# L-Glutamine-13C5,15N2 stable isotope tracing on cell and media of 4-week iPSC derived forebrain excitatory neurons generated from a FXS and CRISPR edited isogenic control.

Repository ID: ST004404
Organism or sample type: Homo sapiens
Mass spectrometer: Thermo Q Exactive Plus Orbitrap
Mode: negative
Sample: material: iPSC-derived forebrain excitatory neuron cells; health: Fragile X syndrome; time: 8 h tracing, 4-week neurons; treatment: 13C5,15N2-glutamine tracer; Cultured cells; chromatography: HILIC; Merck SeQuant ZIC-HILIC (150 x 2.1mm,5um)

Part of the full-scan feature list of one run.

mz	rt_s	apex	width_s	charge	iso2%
539.084	126	7.2e4	5	1	-
428.114	126	1.9e5	6	1	-
250.054	126	7.4e4	9	-	-
171.138	127	4.8e5	16	1	-
253.145	127	2.7e5	7	1	-
188.111	127	2.0e5	9	-	-
236.078	127	1.8e5	7	-	-
209.154	127	1.5e5	10	-	-
158.027	127	1.2e5	17	-	-
136.050	127	8.4e4	6	-	-
114.018	127	6.0e4	9	-	-
470.135	129	1.1e5	9	1	-
199.133	129	6.6e4	24	-	-
93.033	130	5.0e5	16	-	-
355.074	130	3.4e5	14	-	-
114.037	130	3.3e5	9	-	-
71.989	130	9.2e4	4	-	-
433.017	131	1.7e5	10	-	-
74.004	132	3.1e5	10	-	-
417.074	132	2.7e5	14	1	-
91.029	132	2.3e5	13	-	-
74.133	132	1.7e5	6	-	-
174.055	132	1.2e5	14	-	-
155.107	132	1.0e5	10	-	-
118.037	132	8.5e4	9	-	-
74.003	132	7.8e4	13	-	-
802.229	132	6.6e4	6	-	-
273.135	132	6.2e4	8	-	-
158.060	133	4.9e5	9	-	-
193.048	133	4.4e5	9	-	-
135.011	133	1.7e5	13	-	-
544.180	133	1.7e5	9	-	-
83.273	133	1.1e5	9	-	-
356.077	133	8.1e4	14	-	-
174.038	133	7.7e4	7	-	-
149.042	133	6.5e4	9	-	-
533.054	133	5.6e4	10	1	-
221.082	133	7.9e4	7	-	-
136.990	135	7.9e4	17	-	-
705.147	135	6.8e4	7	-	-
333.290	135	5.7e4	7	-	-
162.055	135	5.5e4	19	-	-
396.087	136	1.2e5	13	-	-
216.089	136	7.9e4	6	-	-
641.212	136	7.0e4	6	1	-
155.070	136	6.6e4	11	-	-
123.019	136	6.2e4	12	-	-
351.034	136	1.7e5	7	1	-
91.029	137	4.3e5	7	-	-
112.984	137	2.8e5	90	-	-
131.035	137	2.4e5	6	-	-
192.059	137	2.2e5	13	-	-
136.050	137	2.1e5	7	-	-
210.078	137	1.0e5	6	-	-
108.055	137	9.6e4	12	-	-
213.089	137	7.7e4	7	-	-
184.062	137	7.6e4	7	-	-
141.091	137	6.7e4	27	-	-
214.073	137	6.5e4	10	-	-
161.082	137	6.4e4	10	-	-
190.073	137	6.3e4	7	-	-
152.046	137	5.8e4	13	-	-
203.093	137	5.8e4	6	-	-
307.113	139	4.1e5	10	1	-
507.057	139	1.5e5	16	-	-
395.066	139	1.1e5	10	1	-
80.964	140	4.0e5	17	-	-
91.021	140	3.6e5	161	-	-
431.135	140	6.1e4	13	-	-
418.069	142	7.1e4	10	1	-
129.091	143	3.5e5	14	-	-
415.140	143	2.5e5	7	1	-
170.027	143	1.4e5	12	-	-
162.959	143	9.6e4	9	-	-
307.133	143	7.4e4	7	1	-
154.946	143	5.8e4	7	-	-
207.012	145	1.8e5	9	-	-
185.027	145	1.7e5	9	-	-
349.086	145	5.9e4	10	1	-
228.160	145	7.6e4	6	-	-
447.130	146	9.5e4	9	1	-
206.163	146	6.2e4	94	-	-
463.203	146	2.4e5	6	1	-
285.126	146	7.6e4	5	1	-
174.055	148	3.4e5	9	-	-
182.045	148	2.6e5	7	-	-
190.050	148	2.4e5	7	-	-
231.589	148	1.7e5	6	2	-
262.579	148	1.4e5	4	2	-
315.181	148	1.2e5	4	-	-
248.582	148	1.1e5	6	-	-
238.128	148	1.0e5	13	1	-
163.039	148	9.5e4	12	-	-
215.092	148	9.1e4	9	-	-
300.182	148	8.5e4	6	-	-
130.065	148	7.7e4	6	-	-
127.075	148	7.6e4	20	-	-
218.046	148	6.6e4	7	-	-
230.082	148	5.9e4	5	-	-
138.055	148	5.9e4	26	-	-
199.097	148	5.6e4	41	-	-
386.209	148	1.5e5	4	1	-
289.119	148	1.3e5	6	1	-
517.161	148	7.4e4	6	1	-
490.143	148	6.0e4	6	-	-
626.240	148	5.5e4	5	1	-
245.129	148	5.5e4	4	-	-
286.089	149	4.1e5	6	2	-
246.103	149	3.0e5	6	2	-
120.900	149	2.1e5	13	-	-
412.155	149	2.1e5	6	1	-
248.082	149	2.0e5	6	-	-
160.896	149	1.8e5	14	-	-
180.547	149	1.4e5	7	-	-
158.027	149	1.3e5	9	-	-
498.171	149	1.3e5	5	1	-
847.255	149	1.2e5	6	-	-
196.097	149	1.1e5	9	-	-
268.098	149	9.4e4	6	1	-
229.134	149	8.5e4	19	-	-
237.091	149	8.3e4	7	-	-
452.096	149	6.7e4	6	-	-
164.890	149	6.4e4	13	-	-
128.071	149	6.0e4	22	-	-
173.118	149	5.7e4	26	-	-
593.173	149	4.7e5	10	1	9
450.171	149	9.3e4	9	1	-
227.560	149	7.6e4	6	2	-
352.131	151	2.1e5	14	1	-
261.135	151	5.9e4	6	-	-
549.132	151	7.7e4	13	1	41
453.134	151	6.5e4	21	-	-
162.893	152	1.7e5	14	-	-
136.047	152	1.4e5	22	-	-
196.010	152	9.7e4	14	-	-
576.151	152	2.0e5	13	1	5
516.154	152	1.0e5	14	-	-
513.195	152	7.6e4	16	1	-
357.061	152	5.4e4	10	-	-
131.034	153	2.8e5	17	-	-
119.034	155	6.1e4	58	-	-
415.095	155	1.0e5	35	1	-
113.023	156	4.6e5	80	-	-
134.006	156	2.6e5	17	-	-
144.045	156	9.6e4	22	-	-
141.018	156	6.4e4	122	-	-
131.035	158	5.0e5	6	-	-
398.087	158	2.3e5	41	1	-
180.033	158	1.4e5	19	-	-
116.024	158	1.3e5	7	-	-
225.089	158	1.2e5	6	-	-
179.056	158	7.5e4	39	-	-
140.045	158	7.2e4	36	-	-
159.030	158	6.9e4	35	-	-
241.084	158	5.8e4	4	-	-
229.084	158	5.8e4	13	-	-
149.000	159	1.3e5	13	-	-
171.011	159	6.2e4	15	-	-
151.062	162	6.3e4	25	-	-
154.061	162	5.8e4	38	-	-
176.046	162	5.6e4	22	-	-
148.051	164	4.8e5	32	-	-
130.040	164	4.7e5	36	-	-
163.062	164	3.4e5	22	-	-
186.078	164	3.1e5	16	-	-
98.023	164	2.6e5	80	-	-
111.055	164	2.0e5	32	-	-
173.082	164	1.6e5	31	-	-
202.073	164	1.4e5	29	-	-
135.055	164	1.3e5	38	-	-
184.062	164	1.3e5	16	-	-
161.082	164	1.2e5	17	-	-
152.046	164	1.1e5	38	-	-
201.077	164	9.9e4	26	-	-
123.019	164	9.7e4	32	-	-
164.082	164	9.5e4	38	-	-
214.073	164	9.3e4	31	-	-
119.060	164	9.0e4	32	-	-
196.062	164	8.3e4	15	-	-
191.057	164	8.3e4	36	-	-
203.093	164	8.0e4	23	-	-
120.019	164	7.4e4	16	-	-
135.067	164	7.2e4	31	-	-
188.057	164	7.1e4	15	-	-
98.035	164	6.3e4	39	-	-
158.035	164	5.7e4	23	-	-
185.046	164	5.6e4	20	-	-
177.041	164	5.5e4	12	-	-
371.060	164	3.6e5	16	1	4
82.028	165	5.0e5	39	-	-
121.051	165	4.9e5	38	-	-
105.045	165	4.8e5	32	-	-
171.067	165	4.6e5	36	-	-
134.035	165	4.5e5	36	1	-
92.024	165	4.4e5	32	-	-
131.035	165	4.3e5	7	-	-
157.051	165	4.2e5	26	1	-
123.055	165	4.2e5	39	-	-
136.051	165	3.9e5	23	-	-
133.051	165	3.9e5	38	-	-
